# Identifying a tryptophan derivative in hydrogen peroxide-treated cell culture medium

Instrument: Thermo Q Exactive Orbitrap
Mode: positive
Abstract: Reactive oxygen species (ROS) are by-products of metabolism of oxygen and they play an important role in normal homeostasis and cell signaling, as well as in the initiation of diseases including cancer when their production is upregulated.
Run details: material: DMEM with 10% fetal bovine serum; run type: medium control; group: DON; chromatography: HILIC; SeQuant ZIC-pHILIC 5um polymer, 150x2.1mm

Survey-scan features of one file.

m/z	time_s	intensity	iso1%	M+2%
263.0122	753	2.0e5	-	-
267.0192	753	1.7e5	-	-
262.1501	753	1.5e5	8	-
184.1174	756	4.5e4	-	-
271.0263	756	4.4e4	-	-
289.1608	756	3.8e4	-	-
249.0445	757	1.3e5	-	-
338.0753	757	4.8e4	-	-
88.0762	759	2.8e5	4	-
176.0914	759	5.2e4	-	-
320.2170	760	7.3e4	14	-
234.1441	760	7.1e4	-	-
303.1765	760	6.0e4	-	-
379.0366	760	5.9e4	-	-
261.1547	760	5.3e4	-	-
164.9812	760	5.2e4	-	-
212.1513	760	5.1e4	-	-
293.0833	761	2.3e5	7	-
357.0545	761	1.7e5	10	-
203.2225	763	2.9e5	-	-
331.1465	763	2.4e5	11	-
317.1788	763	1.2e5	-	-
194.1018	763	8.8e4	-	-
291.1540	763	7.8e4	-	-
146.1650	763	6.9e4	-	-
156.0411	763	6.0e4	-	-
339.1608	763	4.0e4	-	-
122.0065	764	8.1e4	-	-
275.1703	764	6.0e4	-	-
312.1767	764	4.1e4	-	-
284.1707	764	3.9e4	-	-
162.9841	768	1.2e5	-	-
137.9838	768	9.2e4	-	-
124.0413	768	8.0e4	-	-
120.9724	768	5.5e4	-	-
202.0679	768	4.7e4	-	-
290.1448	768	4.2e4	-	-
202.9210	768	4.1e4	-	-
96.9578	768	4.1e4	-	-
165.1271	768	4.0e4	-	-
144.9274	768	3.9e4	-	-
128.9535	770	4.1e5	-	-
162.9288	770	4.4e4	-	-
232.1398	774	4.2e5	6	-
141.0508	774	1.8e5	-	-
406.1882	774	8.6e4	35	-
178.9923	774	3.7e4	-	-
311.1094	775	4.5e5	8	-
332.0942	775	2.9e5	9	8
333.0912	775	2.1e5	12	-
316.1261	775	1.2e5	16	-
338.1079	775	6.1e4	-	-
139.0501	777	6.1e4	-	-
169.1423	777	4.8e4	-	-
161.1282	778	4.2e5	-	-
279.6851	778	6.2e4	-	-
218.1242	779	6.7e4	-	-
205.0814	779	5.1e4	-	-
156.0410	782	3.8e4	-	-
165.1270	784	3.8e4	-	-
204.1338	785	1.9e5	6	-
144.1018	785	7.8e4	-	-
212.1514	785	7.0e4	-	-
262.1500	785	6.7e4	-	-
259.0092	785	4.8e4	-	-
300.0356	785	4.5e4	-	-
304.1605	786	1.1e5	12	-
193.0942	786	7.4e4	-	-
156.1124	786	4.1e4	-	-
198.0968	788	3.3e5	4	-
405.0083	788	3.0e5	7	-
383.1148	788	2.1e5	13	-
589.0432	788	1.9e5	21	6
276.1544	788	1.6e5	11	-
422.0348	788	1.6e5	-	-
244.0660	788	1.5e5	10	11
260.0432	788	1.1e5	-	-
243.0318	788	9.4e4	-	-
406.0053	788	7.3e4	-	-
399.0798	788	7.3e4	13	-
212.0394	788	7.2e4	-	-
281.0289	788	6.4e4	-	-
383.1031	788	6.2e4	21	-
611.0254	788	5.9e4	27	-
301.0696	789	8.7e4	-	-
285.0921	789	4.3e4	-	-
234.1441	789	4.2e4	-	-
225.0338	789	3.7e4	-	-
212.0378	791	7.4e4	-	-
219.0258	791	5.8e4	-	-
202.9994	791	4.8e4	-	-
74.0854	791	4.7e4	-	-
160.1077	793	5.9e4	-	-
124.0413	795	6.3e4	-	-
212.1495	795	5.7e4	-	-
104.0879	800	1.8e5	-	-
191.0656	800	5.0e4	-	-
289.1608	800	4.2e4	-	-
144.9274	800	3.6e4	-	-
166.9798	803	4.2e4	-	-
290.1449	803	3.7e4	-	-
102.1031	805	8.8e4	-	-
144.1129	805	5.3e4	-	-
217.1287	805	4.5e4	-	-
178.1333	806	1.5e5	-	-
346.1755	806	1.3e5	-	-
441.1443	806	1.1e5	-	-
338.1680	806	8.0e4	-	-
122.0063	806	5.9e4	15	-
175.1185	806	5.6e4	-	-
451.1526	806	5.1e4	-	-
346.1819	806	4.9e4	-	-
293.1809	806	3.9e4	-	-
104.1267	808	4.5e5	-	-
84.0813	808	3.6e4	-	-
291.1540	809	3.8e5	13	-
331.1464	809	1.9e5	14	-
235.9121	809	7.4e4	-	-
337.0597	809	5.0e4	-	-
337.2852	809	4.3e4	-	-
273.1433	809	4.0e4	-	-
339.1605	809	3.7e4	-	-
299.1682	812	6.0e4	-	-
283.0179	812	4.8e4	-	-
429.0878	812	4.5e4	-	-
428.0907	813	3.6e5	7	-
431.1012	813	2.5e5	-	-
432.0979	813	1.9e5	-	-
520.2523	813	1.4e5	23	-
450.0722	813	9.7e4	13	-
454.0798	813	5.1e4	-	-
261.0360	813	3.7e4	-	-
105.1041	814	2.9e5	-	-
449.0758	814	1.3e5	-	-
212.1490	814	5.0e4	-	-
104.0491	816	3.3e5	7	-
104.1646	816	2.5e5	-	-
453.0830	816	6.0e4	-	-
295.0927	817	6.3e4	-	-
371.0694	817	3.8e4	-	-
218.1532	817	3.8e4	-	-
442.1456	818	2.6e5	17	-
406.1880	818	1.0e5	34	-
464.1275	818	9.1e4	18	-
370.0724	818	6.6e4	-	-
164.9810	818	5.9e4	-	-
121.9580	818	4.2e4	-	-
179.1367	818	3.7e4	-	-
338.3405	818	3.6e4	-	-
182.0838	819	4.6e4	-	-
120.9723	819	4.4e4	-	-
205.9902	819	3.8e4	-	-
157.0796	821	9.0e4	-	-
201.9830	821	7.8e4	-	-
113.1076	821	4.6e4	-	-
104.4020	821	3.9e4	-	-
276.1432	822	4.7e4	-	-
103.8133	822	4.2e4	-	-
104.0904	823	7.6e4	-	-
96.9577	823	5.0e4	-	-
100.0761	823	4.5e4	-	-
162.9285	823	4.0e4	-	-
104.1816	823	4.0e4	-	-
105.1042	825	3.6e5	9	-
104.1456	825	1.2e5	-	-
124.0410	825	8.0e4	-	-
228.2313	825	4.4e4	-	-
276.9196	825	3.7e4	-	-
201.9719	826	4.1e4	-	-
104.1648	830	1.6e5	-	-
104.0491	830	1.5e5	-	-
164.9295	830	6.7e4	-	-
116.1071	830	3.8e4	-	-
220.9245	831	9.5e4	-	-
217.9494	831	6.8e4	-	-
212.1519	831	4.3e4	-	-
142.9477	832	1.4e5	-	-
124.0412	832	7.5e4	-	-
203.0059	834	8.1e4	-	-
104.0886	835	3.4e5	-	-
218.9834	835	7.4e4	-	-
104.1270	838	3.1e5	-	-
104.0492	838	8.7e4	-	-
104.1647	838	7.3e4	-	-
212.0395	838	5.2e4	-	-
340.0798	839	4.2e4	-	-
178.1334	840	4.1e5	-	-
242.6411	840	2.9e5	19	-
198.9428	840	6.3e4	-	-
149.0572	840	3.6e4	-	-
120.0656	842	2.6e5	-	-
104.1273	842	6.1e4	-	-
106.0501	842	6.0e4	-	-
148.0602	843	9.7e4	-	-
308.0899	843	4.2e4	-	-
104.0884	846	8.1e4	-	-
212.0375	849	1.0e5	7	-
614.1553	850	4.8e5	-	-
615.1524	850	3.1e5	-	-
265.1108	850	2.5e5	-	-
